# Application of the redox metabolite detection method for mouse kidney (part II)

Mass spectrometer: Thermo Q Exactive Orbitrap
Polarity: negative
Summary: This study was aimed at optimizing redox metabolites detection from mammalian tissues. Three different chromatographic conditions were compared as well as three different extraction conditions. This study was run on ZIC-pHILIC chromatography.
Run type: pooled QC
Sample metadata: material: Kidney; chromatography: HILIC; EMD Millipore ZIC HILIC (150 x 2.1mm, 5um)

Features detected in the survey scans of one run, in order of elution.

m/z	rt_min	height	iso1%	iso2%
282.044	2.14	8.5e4	-	-
459.251	2.14	8.2e4	-	-
167.038	2.14	7.3e4	-	-
774.546	2.14	6.6e4	-	-
458.313	2.14	6.4e4	-	-
150.056	2.14	6.1e4	-	-
213.143	2.14	4.6e4	-	-
135.971	2.17	5.3e5	-	-
200.129	2.17	3.7e5	-	-
554.312	2.17	1.5e5	-	-
796.566	2.17	1.1e5	-	-
183.103	2.17	1.0e5	-	-
398.328	2.17	8.8e4	-	-
542.309	2.17	6.2e4	-	-
210.114	2.17	6.1e4	-	-
343.192	2.17	5.9e4	-	-
864.545	2.17	5.4e4	-	-
522.356	2.17	4.9e4	-	-
280.207	2.17	4.9e4	-	-
224.083	2.17	4.8e4	-	-
542.346	2.19	4.6e5	30	6
198.114	2.19	2.1e5	-	-
431.218	2.19	1.1e5	29	-
169.098	2.19	9.8e4	-	-
896.603	2.19	8.9e4	-	-
244.985	2.19	7.9e4	-	-
412.117	2.19	7.0e4	14	49
568.363	2.19	6.2e4	-	-
223.134	2.19	6.1e4	-	-
438.299	2.19	5.8e4	-	-
173.118	2.19	5.8e4	-	-
464.279	2.19	5.5e4	-	-
301.158	2.21	1.4e5	11	-
144.111	2.22	2.0e5	-	-
163.113	2.22	8.6e4	-	-
111.009	2.22	7.8e4	-	-
157.051	2.22	7.1e4	-	-
118.041	2.22	6.6e4	-	-
432.297	2.22	5.7e4	-	-
461.332	2.22	5.5e4	-	-
269.139	2.22	5.5e4	-	-
233.075	2.22	5.4e4	-	-
345.207	2.22	5.2e4	-	-
229.144	2.22	5.0e4	-	-
242.176	2.24	2.1e5	20	-
302.061	2.24	1.7e5	-	-
141.092	2.24	1.1e5	-	-
395.257	2.24	7.2e4	-	-
185.082	2.24	6.6e4	-	-
100.961	2.24	5.5e4	-	-
268.028	2.24	5.0e4	-	-
369.313	2.24	4.7e4	-	-
361.202	2.26	9.0e4	-	-
226.181	2.26	7.5e4	-	-
399.105	2.26	4.9e4	-	-
121.041	2.26	4.8e4	-	-
187.007	2.29	2.6e5	-	-
185.987	2.29	2.2e5	-	-
341.281	2.29	1.6e5	16	-
175.025	2.29	1.5e5	-	-
191.020	2.29	8.6e4	-	-
277.156	2.29	8.3e4	-	-
400.099	2.29	8.3e4	-	-
246.992	2.29	7.5e4	-	-
305.161	2.29	7.3e4	-	-
88.040	2.29	7.0e4	-	-
207.058	2.29	6.6e4	-	-
227.071	2.29	6.0e4	-	-
320.150	2.29	5.9e4	-	-
239.202	2.29	5.3e4	-	-
268.073	2.29	5.0e4	-	-
723.520	2.29	5.0e4	-	-
252.043	2.29	4.7e4	-	-
249.070	2.29	4.5e4	-	-
398.102	2.31	2.5e5	-	-
153.019	2.31	4.5e5	-	-
186.114	2.31	3.6e5	-	-
159.103	2.31	1.1e5	-	-
256.155	2.31	8.5e4	-	-
254.140	2.31	7.6e4	-	-
225.008	2.31	7.3e4	-	-
312.055	2.33	1.1e5	19	-
313.119	2.33	5.2e4	-	-
215.020	2.34	2.1e5	-	-
182.010	2.34	1.3e5	-	-
136.040	2.34	8.2e4	-	-
199.134	2.34	7.4e4	-	-
110.025	2.34	6.0e4	-	-
228.051	2.34	5.4e4	-	-
145.077	2.36	1.8e5	-	-
243.171	2.36	1.5e5	-	-
184.098	2.36	9.9e4	-	-
228.015	2.36	8.9e4	-	-
268.155	2.36	8.2e4	-	-
88.988	2.36	8.1e4	-	-
191.108	2.36	7.1e4	-	-
257.176	2.38	3.5e5	14	-
207.012	2.39	2.9e5	-	-
331.007	2.39	1.8e5	17	-
149.994	2.39	1.1e5	-	-
96.985	2.39	1.0e5	-	-
169.087	2.39	9.4e4	-	-
187.098	2.39	8.3e4	-	-
241.145	2.39	7.9e4	-	-
360.239	2.41	1.4e5	22	-
251.086	2.41	3.1e5	12	-
142.070	2.41	3.0e5	-	-
228.124	2.41	2.7e5	12	-
186.059	2.41	2.3e5	-	-
93.035	2.41	2.1e5	-	-
102.056	2.41	9.7e4	-	-
351.003	2.41	8.1e4	-	-
216.051	2.41	7.8e4	-	-
516.181	2.41	6.1e4	-	-
225.149	2.41	5.2e4	-	-
327.180	2.41	5.1e4	-	-
279.992	2.43	4.2e5	22	-
242.140	2.43	2.3e5	-	-
221.037	2.43	2.2e5	-	-
277.029	2.43	5.2e4	-	-
236.002	2.44	5.3e5	13	-
127.985	2.44	4.3e5	-	-
206.082	2.44	3.7e5	-	-
129.056	2.44	2.4e5	-	-
112.986	2.44	2.2e5	-	-
235.492	2.44	2.2e5	-	-
206.004	2.44	2.2e5	-	-
255.160	2.44	2.0e5	21	-
503.981	2.44	1.9e5	20	-
381.001	2.44	1.8e5	19	-
525.664	2.44	1.8e5	52	-
161.036	2.44	1.6e5	-	-
178.966	2.44	1.6e5	-	-
182.046	2.44	1.4e5	-	-
525.161	2.44	1.4e5	-	-
99.009	2.44	1.3e5	-	-
185.118	2.44	1.2e5	-	-
178.984	2.44	1.2e5	-	-
424.991	2.44	1.2e5	-	-
513.664	2.44	1.1e5	93	-
180.996	2.44	9.8e4	-	-
344.537	2.44	8.7e4	-	-
227.165	2.44	8.4e4	-	-
474.101	2.44	8.0e4	-	-
159.066	2.44	7.9e4	-	-
239.997	2.44	7.4e4	-	-
155.071	2.44	7.1e4	-	-
381.543	2.44	6.8e4	-	-
306.964	2.44	6.7e4	-	-
433.208	2.44	6.7e4	-	-
501.665	2.44	6.6e4	76	-
118.958	2.44	6.1e4	-	-
513.162	2.44	6.0e4	-	-
381.124	2.44	5.8e4	-	-
394.118	2.44	5.6e4	-	-
537.664	2.44	5.5e4	-	-
131.071	2.44	5.4e4	-	-
313.250	2.44	5.3e4	-	-
283.256	2.44	5.1e4	-	-
315.023	2.44	4.8e4	-	-
163.062	2.44	4.8e4	-	-
515.981	2.46	3.5e5	32	5
229.156	2.46	2.2e5	-	-
399.086	2.46	1.3e5	37	25
236.093	2.46	1.1e5	-	-
500.657	2.46	8.2e4	-	-
259.034	2.46	8.0e4	-	-
223.035	2.46	8.0e4	-	-
344.036	2.46	5.0e5	-	-
171.103	2.46	3.4e5	-	-
149.036	2.46	3.2e5	-	-
214.109	2.46	3.1e5	-	-
276.165	2.46	2.4e5	-	-
385.035	2.46	2.3e5	10	-
193.035	2.46	2.2e5	-	-
283.049	2.46	2.1e5	-	-
107.061	2.46	1.8e5	-	-
392.102	2.46	1.8e5	26	-
461.041	2.46	1.4e5	35	-
312.996	2.46	1.4e5	-	-
184.098	2.46	1.4e5	-	-
514.673	2.46	1.3e5	45	-
149.061	2.46	1.0e5	-	-
240.051	2.46	8.7e4	-	-
137.036	2.46	8.5e4	-	-
185.082	2.46	8.3e4	-	-
486.642	2.46	7.9e4	-	-
342.988	2.46	7.7e4	-	-
387.203	2.46	7.6e4	-	-
226.028	2.46	7.3e4	-	-
293.051	2.46	7.1e4	-	-
419.617	2.46	6.4e4	-	-
378.242	2.46	6.3e4	-	-
113.061	2.46	6.0e4	-	-
824.549	2.46	5.8e4	-	-
168.013	2.46	5.6e4	-	-
377.588	2.46	5.5e4	-	-
314.106	2.46	5.3e4	-	-
151.051	2.46	5.3e4	-	-
442.091	2.46	5.3e4	-	-
233.095	2.46	4.9e4	-	-
524.655	2.46	4.8e4	-	-
487.650	2.46	4.8e4	-	-
436.079	2.46	4.7e4	-	-
397.070	2.46	4.5e4	-	-
202.108	2.49	2.2e5	-	-
105.989	2.49	1.5e5	-	-
264.043	2.49	7.1e4	-	-
297.243	2.49	5.1e4	-	-
276.667	2.50	6.1e4	-	-
553.338	2.51	7.1e4	-	-
119.050	2.51	6.6e4	-	-
122.025	2.53	8.0e4	-	-
285.046	2.53	5.8e4	-	-
873.676	2.53	5.6e4	-	-
137.024	2.53	5.1e4	-	-
146.025	2.56	5.1e4	-	-
154.015	2.56	5.1e4	-	-
199.134	2.56	4.7e4	-	-
229.029	2.56	4.5e4	-	-
222.026	2.58	5.3e5	-	-
171.012	2.58	1.6e5	-	-
179.000	2.58	1.3e5	-	-
383.977	2.58	1.2e5	-	-
212.002	2.58	7.3e4	-	-
346.051	2.58	6.2e4	-	-
166.023	2.58	5.3e4	-	-
197.082	2.58	5.2e4	-	-
182.931	2.58	4.9e4	-	-
151.981	2.58	4.6e4	-	-
239.129	2.58	4.5e4	-	-
173.118	2.61	1.5e5	-	-
232.925	2.61	9.9e4	-	-
290.990	2.61	7.1e4	-	-
194.082	2.61	6.8e4	-	-
183.103	2.61	6.7e4	-	-
157.051	2.61	5.6e4	-	-
182.987	2.63	1.7e5	-	-
277.129	2.63	8.6e4	-	-
145.123	2.63	5.5e4	-	-
114.020	2.63	5.2e4	-	-
449.970	2.63	4.7e4	-	-
185.009	2.66	4.5e5	-	-
131.071	2.66	2.6e5	-	-
382.985	2.66	1.9e5	-	-
185.003	2.66	8.6e4	-	-
201.113	2.66	6.9e4	-	-
219.096	2.66	5.7e4	-	-
99.045	2.66	5.3e4	-	-
224.022	2.66	5.1e4	-	-
256.046	2.68	6.5e4	-	-
149.000	2.68	2.1e5	-	-
171.998	2.68	1.4e5	-	-
413.942	2.68	6.8e4	-	-
151.993	2.68	6.3e4	-	-
225.186	2.68	5.7e4	-	-
282.008	2.70	6.5e4	-	-
138.020	2.71	3.1e5	-	-
112.986	2.71	1.3e5	-	-
210.023	2.71	1.2e5	-	-
153.992	2.71	7.4e4	-	-
74.991	2.71	6.7e4	-	-
294.135	2.71	6.6e4	-	-
364.061	2.71	5.7e4	-	-
107.050	2.71	5.7e4	-	-
229.029	2.71	5.0e4	-	-
199.098	2.71	4.6e4	-	-
261.937	2.73	1.7e5	14	-
238.045	2.73	1.1e5	-	-
156.943	2.73	6.7e4	-	-
91.040	2.73	5.4e4	-	-
149.991	2.73	5.1e4	-	-
276.932	2.73	4.8e4	-	-
525.663	2.73	4.7e4	-	-
101.024	2.76	2.3e5	-	-
111.020	2.76	6.2e4	-	-
92.022	2.76	5.3e4	-	-
122.003	2.78	3.1e5	-	-
147.030	2.78	1.1e5	-	-
171.066	2.78	1.0e5	-	-
98.025	2.78	6.7e4	-	-
254.013	2.78	6.6e4	-	-
292.192	2.78	6.3e4	-	-
382.018	2.78	4.6e4	-	-
236.048	2.81	2.9e5	-	-
179.989	2.81	2.0e5	-	-
249.150	2.81	1.2e5	-	-
169.087	2.81	7.7e4	-	-
127.040	2.81	6.7e4	-	-
172.142	2.81	6.6e4	-	-
159.066	2.81	6.2e4	-	-
116.080	2.81	6.1e4	-	-
127.076	2.81	5.1e4	-	-
86.000	2.83	3.3e5	-	-
310.003	2.83	2.1e5	13	-
136.994	2.83	1.7e5	-	-
140.978	2.83	1.5e5	-	-
179.000	2.83	1.4e5	-	-
180.996	2.83	9.7e4	-	-
232.925	2.83	9.6e4	-	-
83.014	2.83	7.6e4	-	-
150.002	2.83	7.4e4	-	-
122.025	2.83	6.8e4	-	-
183.103	2.83	6.5e4	-	-
153.067	2.83	6.1e4	-	-
103.040	2.83	5.0e4	-	-
116.035	2.83	5.0e4	-	-
97.983	2.83	4.7e4	-	-
204.051	2.85	2.4e5	-	-
178.984	2.85	1.5e5	-	-
430.109	2.85	1.3e5	21	-
118.041	2.85	5.6e4	-	-
72.993	2.85	5.2e4	-	-
166.957	2.85	5.1e4	-	-
216.992	2.85	4.9e4	-	-
384.963	2.85	4.9e4	-	-
199.982	2.85	4.6e4	-	-
397.948	2.87	1.5e5	-	-
138.942	2.88	1.9e5	-	-
248.096	2.88	1.8e5	-	-
94.993	2.88	7.8e4	-	-
878.596	2.88	6.2e4	-	-
113.024	2.88	6.1e4	-	-
99.045	2.88	5.7e4	-	-
149.991	2.88	5.6e4	-	-
276.932	2.88	5.6e4	-	-
95.014	2.88	4.9e4	-	-
298.101	2.90	6.4e4	-	-
244.985	2.90	6.2e4	-	-
220.147	2.90	6.1e4	-	-
847.595	2.90	5.7e4	-	-
149.097	2.90	5.7e4	-	-
161.046	2.90	5.5e4	-	-
149.061	2.90	4.7e4	-	-
255.366	2.90	4.6e4	-	-
873.675	2.90	4.6e4	-	-
442.932	2.90	4.5e4	-	-
428.112	2.93	4.4e5	21	-
84.009	2.93	3.7e5	-	-
156.067	2.93	2.3e5	-	-
149.994	2.93	1.3e5	-	-
179.992	2.93	1.3e5	-	-
207.139	2.93	7.2e4	-	-
428.041	2.93	7.1e4	-	-
123.056	2.93	6.2e4	-	-
336.869	2.93	6.2e4	-	-
153.992	2.93	6.0e4	-	-
150.998	2.93	4.5e4	-	-
297.098	2.95	4.4e5	-	-
144.030	2.95	5.0e5	-	-
366.970	2.95	1.1e5	-	-
198.954	2.95	1.0e5	-	-
170.082	2.95	5.8e4	-	-
225.186	2.95	5.7e4	-	-
125.024	2.95	5.3e4	-	-
114.020	2.95	5.1e4	-	-
103.999	2.98	1.7e5	-	-
201.113	2.98	1.6e5	-	-
244.028	2.98	4.6e4	-	-
290.979	3.00	2.1e5	-	-
382.974	3.00	1.7e5	-	-
306.964	3.00	1.0e5	-	-
133.994	3.00	1.0e5	-	-
383.966	3.00	9.1e4	-	-
848.605	3.00	6.2e4	-	-
134.061	3.00	6.1e4	-	-
182.931	3.00	5.3e4	-	-
360.888	3.00	5.2e4	-	-
188.939	3.03	2.1e5	-	-
190.054	3.03	1.6e5	-	-
344.036	3.03	9.6e4	28	-
127.076	3.03	8.1e4	-	-
125.900	3.03	7.9e4	-	-
154.015	3.03	7.3e4	-	-
266.151	3.03	5.7e4	-	-
143.035	3.03	5.6e4	-	-
261.055	3.03	5.2e4	-	-
122.025	3.03	5.0e4	-	-
174.932	3.03	4.6e4	-	-
319.140	3.05	4.1e5	-	-
123.902	3.05	2.8e5	-	-
132.929	3.05	2.1e5	-	-
188.093	3.05	1.7e5	-	-
105.019	3.05	1.3e5	-	-
121.983	3.05	1.2e5	-	-
468.953	3.05	1.1e5	-	-
174.041	3.05	1.1e5	-	-
417.120	3.05	8.2e4	-	-
94.993	3.05	7.6e4	-	-
235.954	3.05	7.0e4	-	-
320.881	3.05	6.6e4	-	-
340.203	3.05	6.5e4	-	-
283.256	3.05	4.9e4	-	-
223.029	3.05	4.5e4	-	-
114.936	3.08	3.6e5	-	-
105.936	3.08	3.3e5	-	-
122.968	3.08	2.9e5	-	-
107.934	3.08	1.9e5	-	-
311.915	3.08	9.2e4	-	-
205.035	3.08	9.0e4	-	-
